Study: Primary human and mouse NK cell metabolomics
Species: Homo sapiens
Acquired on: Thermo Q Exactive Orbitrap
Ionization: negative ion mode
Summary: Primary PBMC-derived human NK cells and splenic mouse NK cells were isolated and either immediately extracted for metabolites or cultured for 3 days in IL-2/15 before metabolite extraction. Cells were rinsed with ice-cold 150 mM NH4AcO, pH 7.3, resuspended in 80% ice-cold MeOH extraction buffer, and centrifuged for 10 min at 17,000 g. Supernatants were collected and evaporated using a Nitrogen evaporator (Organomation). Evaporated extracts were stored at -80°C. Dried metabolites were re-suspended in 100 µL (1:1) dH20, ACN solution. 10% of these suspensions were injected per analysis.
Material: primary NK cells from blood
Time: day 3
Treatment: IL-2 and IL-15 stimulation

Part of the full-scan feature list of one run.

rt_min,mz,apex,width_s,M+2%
8.19,320.985,1.1e5,13,-
8.19,520.141,1.1e5,13,-
8.19,71.012,9.8e4,26,-
8.19,343.116,7.7e4,16,-
8.19,206.957,7.5e4,13,-
8.19,309.017,7.5e4,13,-
8.19,172.008,7.4e4,22,-
8.19,205.959,6.3e4,19,-
8.19,187.986,5.9e4,13,-
8.19,236.076,4.3e4,32,-
8.19,321.085,3.3e4,32,-
8.19,277.991,3.2e4,13,-
8.19,169.984,2.9e4,13,-
8.19,220.145,2.9e4,475,-
8.19,151.038,2.6e4,26,-
8.19,168.080,2.6e4,471,-
8.19,214.959,2.3e4,13,-
8.19,125.898,2.2e4,29,-
8.19,301.964,1.9e4,13,-
8.19,158.081,1.6e4,184,-
8.24,194.003,1.4e5,13,-
8.24,341.107,1.1e5,23,-
8.24,474.143,7.6e4,23,-
8.24,136.961,1.5e4,13,-
8.30,300.047,1.9e5,29,-
8.30,495.142,1.8e5,13,-
8.30,545.170,6.2e4,10,-
8.30,306.048,2.1e4,13,-
8.30,84.007,1.4e4,96,-
8.35,209.029,1.9e5,16,-
8.35,354.992,1.6e5,13,-
8.35,550.159,1.4e5,13,-
8.35,218.065,1.3e5,16,-
8.35,290.087,1.1e5,16,-
8.35,356.990,1.1e5,13,-
8.35,487.175,9.0e4,16,-
8.35,377.084,5.6e4,13,-
8.35,200.055,5.2e4,16,-
8.35,886.300,4.6e4,13,-
8.35,173.007,4.5e4,13,-
8.35,296.036,4.3e4,16,-
8.35,221.065,3.4e4,54,-
8.35,339.138,2.7e4,13,-
8.35,324.066,2.3e4,19,-
8.35,264.045,2.0e4,19,-
8.35,127.013,1.3e4,148,-
8.35,260.128,1.2e4,32,-
8.41,495.191,1.9e5,16,-
8.41,537.152,1.2e5,13,-
8.41,725.218,1.1e5,19,-
8.41,157.012,8.6e4,19,-
8.41,95.979,8.0e4,1202,-
8.41,864.319,7.3e4,13,-
8.41,96.976,6.3e4,317,-
8.41,122.021,5.8e4,25,-
8.41,156.028,5.2e4,26,-
8.41,578.253,4.9e4,19,-
8.41,739.212,4.7e4,13,-
8.41,465.136,4.4e4,19,-
8.41,152.031,4.4e4,19,-
8.41,154.086,3.8e4,216,-
8.41,250.078,3.6e4,13,-
8.41,534.118,3.6e4,13,-
8.41,444.095,3.4e4,19,-
8.41,396.081,3.3e4,19,-
8.41,212.052,3.2e4,19,-
8.41,445.165,3.1e4,13,-
8.41,385.146,3.0e4,13,-
8.41,382.079,2.8e4,16,-
8.41,103.997,2.2e4,94,-
8.41,522.073,2.0e4,19,-
8.41,386.128,1.8e4,13,-
8.41,528.171,1.4e4,23,-
8.41,141.054,1.3e4,29,-
8.41,144.109,1.0e4,19,-
8.45,689.239,2.1e5,19,-
8.45,75.696,2.1e5,13,-
8.45,262.092,1.8e5,16,-
8.45,154.049,1.6e5,16,-
8.45,304.102,1.4e5,16,-
8.45,717.229,1.4e5,13,-
8.45,184.060,1.3e5,19,-
8.45,172.060,1.2e5,16,-
8.45,383.129,1.1e5,16,-
8.45,110.023,1.1e5,19,-
8.45,86.023,1.0e5,22,-
8.45,510.227,1.0e5,16,-
8.45,551.209,8.9e4,19,-
8.45,214.070,7.8e4,16,-
8.45,85.031,7.6e4,16,-
8.45,94.028,7.5e4,16,-
8.45,203.066,6.7e4,16,-
8.45,438.099,6.5e4,19,-
8.45,292.102,6.3e4,16,-
8.45,719.200,6.0e4,13,-
8.45,84.044,5.8e4,16,-
8.45,688.242,5.4e4,13,-
8.45,185.055,5.4e4,16,-
8.45,366.119,5.2e4,19,-
8.45,136.039,5.1e4,19,-
8.45,108.044,5.0e4,89,-
8.45,122.023,4.9e4,22,-
8.45,166.050,4.8e4,36,-
8.45,244.081,4.5e4,16,-
8.45,527.185,4.0e4,16,-
8.45,296.085,3.5e4,13,-
8.45,507.184,3.2e4,16,-
8.45,96.044,3.1e4,16,-
8.45,134.021,3.1e4,19,-
8.45,182.029,3.1e4,16,-
8.45,178.070,3.0e4,22,-
8.45,143.070,2.8e4,161,-
8.45,140.034,2.5e4,35,-
8.45,258.028,2.4e4,16,-
8.45,378.071,2.4e4,13,-
8.45,747.198,2.4e4,13,-
8.45,389.103,1.9e4,13,-
8.45,114.934,1.8e4,84,-
8.45,150.054,1.6e4,100,-
8.45,185.153,1.6e4,167,-
8.45,109.028,1.5e4,79,-
8.45,226.107,1.5e4,86,-
8.45,271.226,1.4e4,93,-
8.51,190.016,1.4e5,23,-
8.51,664.157,1.1e5,13,-
8.51,429.055,7.8e4,13,-
8.51,347.000,4.9e4,13,-
8.51,480.136,3.8e4,19,-
8.51,242.050,3.6e4,26,-
8.51,204.024,2.8e4,19,-
8.51,138.054,2.0e4,73,-
8.51,202.944,1.9e4,13,-
8.51,96.983,1.6e4,209,-
8.51,205.158,1.4e4,16,-
8.56,510.120,1.1e5,13,-
8.56,117.995,8.7e4,13,-
8.56,624.111,8.6e4,13,-
8.56,74.005,7.3e4,13,-
8.56,261.027,4.2e4,16,-
8.56,472.083,4.1e4,13,-
8.56,488.159,3.2e4,19,-
8.56,458.058,2.2e4,16,-
8.62,253.049,1.8e5,13,-
8.62,300.989,1.4e5,13,-
8.62,258.037,9.3e4,16,-
8.62,229.081,7.3e4,16,-
8.62,366.961,5.4e4,10,-
8.62,153.979,5.3e4,13,-
8.62,250.945,5.3e4,13,-
8.62,239.005,4.6e4,13,-
8.62,134.893,4.3e4,35,-
8.62,171.039,3.5e4,16,-
8.62,169.085,1.4e4,179,-
8.67,628.052,2.0e5,13,-
8.67,302.532,1.4e5,16,-
8.67,295.065,7.3e4,13,-
8.67,487.980,5.6e4,13,-
8.67,251.002,4.6e4,13,-
8.67,290.966,3.4e4,13,-
8.67,434.999,3.3e4,13,-
8.67,226.180,2.2e4,247,-
8.72,613.136,2.0e5,13,-
8.72,447.989,1.9e5,16,-
8.72,469.983,1.6e5,13,-
8.72,465.999,1.6e5,16,-
8.72,503.997,6.2e4,13,-
8.72,232.923,5.7e4,16,-
8.72,228.930,5.3e4,13,-
8.72,195.904,3.9e4,30,-
8.72,206.045,3.9e4,109,-
8.72,208.933,3.4e4,16,-
8.72,229.997,3.1e4,27,-
8.72,215.054,2.6e4,65,-
8.72,173.007,2.4e4,20,-
8.72,199.060,2.4e4,90,-
8.72,215.045,2.1e4,37,-
8.72,525.979,1.9e4,17,-
8.72,190.034,1.7e4,38,-
8.72,183.101,1.4e4,401,-
8.72,166.060,1.2e4,30,-
8.78,139.005,2.1e5,23,-
8.78,217.028,1.5e5,13,-
8.78,366.107,1.5e5,13,-
8.78,125.023,1.4e5,17,-
8.78,241.029,1.4e5,13,-
8.78,360.009,1.2e5,17,-
8.78,193.034,1.2e5,17,-
8.78,221.011,1.1e5,13,-
8.78,160.023,1.1e5,17,-
8.78,99.007,1.1e5,17,-
8.78,141.018,1.0e5,13,-
8.78,228.047,9.0e4,13,-
8.78,611.003,8.8e4,10,-
8.78,159.028,7.4e4,26,-
8.78,438.982,6.7e4,17,-
8.78,265.147,6.6e4,27,-
8.78,219.034,6.6e4,13,-
8.78,205.051,5.3e4,13,-
8.78,239.032,4.7e4,17,-
8.78,128.930,4.0e4,13,-
8.78,349.159,4.0e4,10,-
8.78,278.980,3.9e4,13,-
8.78,204.050,3.1e4,20,-
8.78,222.060,2.7e4,13,-
8.78,136.990,2.1e4,43,-
8.78,216.123,2.1e4,94,-
8.78,170.080,2.1e4,97,-
8.78,269.102,1.7e4,34,-
8.78,386.180,1.6e4,46,-
8.78,240.142,1.5e4,61,-
8.78,147.047,1.4e4,27,-
8.78,185.044,1.4e4,61,-
8.78,281.149,1.2e4,61,-
8.78,267.071,1.1e4,27,-
8.78,163.060,9.5e3,61,-
8.84,589.021,1.3e5,14,-
8.84,399.044,1.1e5,14,-
8.84,364.037,9.2e4,14,-
8.84,233.076,7.8e4,23,-
8.84,260.087,6.7e4,23,-
8.84,481.141,6.2e4,17,-
8.84,328.058,4.1e4,20,-
8.84,325.183,2.2e4,40,-
8.84,102.062,2.0e4,442,-
8.84,77.968,2.0e4,151,-
8.84,140.016,1.8e4,17,-
8.84,215.091,1.8e4,66,-
8.84,126.903,1.7e4,37,-
8.84,229.070,1.6e4,110,-
8.84,308.071,1.4e4,27,-
8.84,120.995,1.3e4,180,-
8.84,164.034,1.3e4,34,-
8.84,241.070,1.1e4,20,-
8.89,297.074,1.2e5,14,-
8.89,241.959,1.0e5,17,-
8.89,324.993,6.0e4,17,-
8.89,355.931,5.3e4,14,-
8.89,219.977,5.2e4,10,-
8.89,514.098,5.0e4,14,-
8.89,179.990,4.5e4,21,-
8.89,318.986,3.5e4,23,-
8.89,296.964,3.1e4,14,-
8.89,188.990,2.1e4,17,-
8.89,257.924,1.5e4,17,-
8.89,145.931,1.5e4,14,-
8.89,139.050,1.4e4,41,-
8.89,155.081,1.2e4,94,-
8.89,120.953,1.2e4,14,-
8.95,161.992,2.0e5,21,-
8.95,263.941,1.8e5,17,-
8.95,346.975,1.3e5,17,-
8.95,219.061,7.2e4,14,-
8.95,210.985,6.8e4,21,-
8.95,329.053,6.4e4,21,-
8.95,103.002,5.0e4,17,-
8.95,324.981,4.7e4,14,-
8.95,272.882,4.6e4,27,-
8.95,386.967,4.5e4,14,-
8.95,281.951,4.1e4,21,-
8.95,180.003,3.9e4,21,-
8.95,219.983,3.8e4,21,-
8.95,364.973,2.5e4,14,-
8.95,340.958,2.3e4,14,-
8.95,195.968,2.3e4,17,-
8.95,360.021,2.1e4,31,-
8.95,380.950,1.9e4,14,-
8.95,201.972,1.8e4,14,-
8.95,227.964,1.6e4,14,-
8.95,246.072,1.5e4,21,-
8.95,136.930,1.5e4,14,-
8.95,129.953,1.5e4,14,-
8.95,281.939,1.2e4,24,-
9.01,201.985,1.5e5,21,-
9.01,267.957,1.3e5,21,-
9.01,229.010,7.2e4,24,-
9.01,307.949,4.8e4,14,-
9.01,351.035,3.8e4,17,-
9.01,173.956,3.6e4,17,-
9.01,235.960,3.1e4,17,-
9.01,155.945,2.9e4,41,-
9.01,239.970,2.2e4,21,-
9.01,228.983,1.7e4,14,-
9.06,302.063,1.3e5,24,-
9.06,188.938,9.3e4,17,-
9.06,122.966,9.1e4,109,-
9.06,228.930,6.7e4,17,-
9.06,182.995,6.4e4,17,-
9.06,200.985,5.9e4,17,-
9.06,162.959,5.0e4,34,-
9.06,246.928,2.4e4,17,-
9.06,174.953,2.4e4,44,-
9.06,294.903,2.0e4,38,-
9.06,221.153,1.9e4,121,-
9.06,228.026,1.6e4,31,-
9.06,166.045,1.3e4,38,-
9.06,297.916,1.3e4,17,-
9.06,246.056,1.3e4,21,-
9.12,259.969,1.3e5,24,-
9.12,183.973,5.3e4,21,-
9.12,303.933,4.1e4,21,-
9.12,503.159,3.9e4,24,-
9.12,282.044,2.1e4,14,-
9.12,339.139,1.9e4,31,-
9.12,128.008,1.6e4,17,-
9.12,236.104,1.6e4,57,-
9.12,253.085,1.2e4,17,-
9.18,259.021,2.0e5,24,-
9.18,140.916,1.4e5,21,-
9.18,71.012,7.2e4,17,-
9.18,298.045,6.7e4,10,-
9.18,133.008,5.8e4,10,-
9.18,72.992,2.8e4,13,-
9.18,145.948,2.6e4,38,-
9.18,125.898,2.1e4,45,-
9.18,207.935,1.6e4,34,-
9.18,236.920,1.1e4,27,-
9.23,308.056,1.9e5,38,-
9.23,220.898,1.2e5,34,-
9.23,118.950,1.1e5,41,-
9.23,260.891,1.1e5,34,-
9.23,203.066,9.3e4,13,-
9.23,158.942,8.2e4,38,-
9.23,238.909,7.8e4,31,-
9.23,136.948,7.1e4,38,-
9.23,237.987,5.0e4,24,-
9.23,152.925,4.5e4,62,-
9.23,136.960,4.1e4,38,-
9.23,467.032,3.6e4,13,-
9.23,235.990,3.1e4,13,-
9.23,216.914,3.1e4,31,-
9.23,220.882,2.7e4,20,-
9.23,502.175,2.5e4,24,-
9.23,142.979,1.9e4,21,-
9.23,214.881,1.9e4,27,-
9.23,98.972,1.8e4,31,-
9.23,357.946,1.6e4,20,-
9.23,292.922,1.5e4,14,-
9.23,276.865,1.2e4,27,-
9.23,269.247,1.2e4,153,-
9.23,138.945,1.1e4,27,-
9.23,156.011,9.6e3,31,-
9.29,176.934,2.1e5,27,-
9.29,198.916,1.7e5,31,-
9.29,234.912,1.6e5,24,-
9.29,335.155,1.3e5,17,-
9.29,336.886,9.6e4,27,-
9.29,314.904,8.4e4,24,-
9.29,254.912,7.3e4,41,-
9.29,236.901,7.0e4,41,-
9.29,286.012,5.5e4,41,-
9.29,245.124,5.1e4,17,-
9.29,173.103,4.2e4,17,-
9.29,193.034,3.7e4,21,-
9.29,276.894,3.3e4,34,-
9.29,254.874,2.8e4,31,-
9.29,379.927,2.7e4,24,-
9.29,185.941,2.2e4,44,-
9.29,258.037,2.0e4,14,-
9.29,131.081,1.8e4,14,-
9.29,161.926,1.6e4,62,-
9.29,190.016,1.4e4,24,-
9.29,232.892,1.1e4,17,-
9.29,154.926,1.0e4,21,-
9.29,105.934,1.0e4,27,-
9.29,134.863,9.9e3,41,-
9.29,201.918,9.3e3,27,-
9.35,163.023,1.4e5,27,-
9.35,168.989,1.2e5,17,-
9.35,263.096,1.1e5,34,-
9.35,111.007,1.0e5,55,-
9.35,252.923,9.4e4,41,-
9.35,281.106,6.5e4,34,-
9.35,295.005,6.3e4,17,-
9.35,289.032,5.9e4,17,-
9.35,312.889,5.6e4,24,-
9.35,105.018,4.0e4,38,-
9.35,192.918,4.0e4,72,-
9.35,456.844,3.6e4,24,-
9.35,318.875,3.5e4,27,-
9.35,358.867,2.6e4,27,-
9.35,294.879,2.6e4,17,-
9.35,147.066,2.5e4,27,-
9.35,434.862,2.4e4,21,-
9.35,356.859,2.4e4,24,-
9.35,340.857,2.3e4,24,-
9.35,251.096,2.3e4,31,-
9.35,396.852,2.3e4,27,-
9.35,330.900,1.9e4,24,-
9.35,198.904,1.7e4,31,-
9.35,343.064,1.7e4,96,-
9.35,380.849,1.7e4,27,-
9.35,338.868,1.5e4,31,-
9.35,235.912,1.5e4,27,-
9.35,434.849,1.5e4,21,-
9.35,175.945,1.4e4,41,-
9.35,336.874,1.4e4,24,-
9.35,258.890,1.4e4,62,-
9.35,334.877,1.3e4,21,-
9.35,314.891,1.3e4,21,-
9.35,402.831,1.2e4,17,-
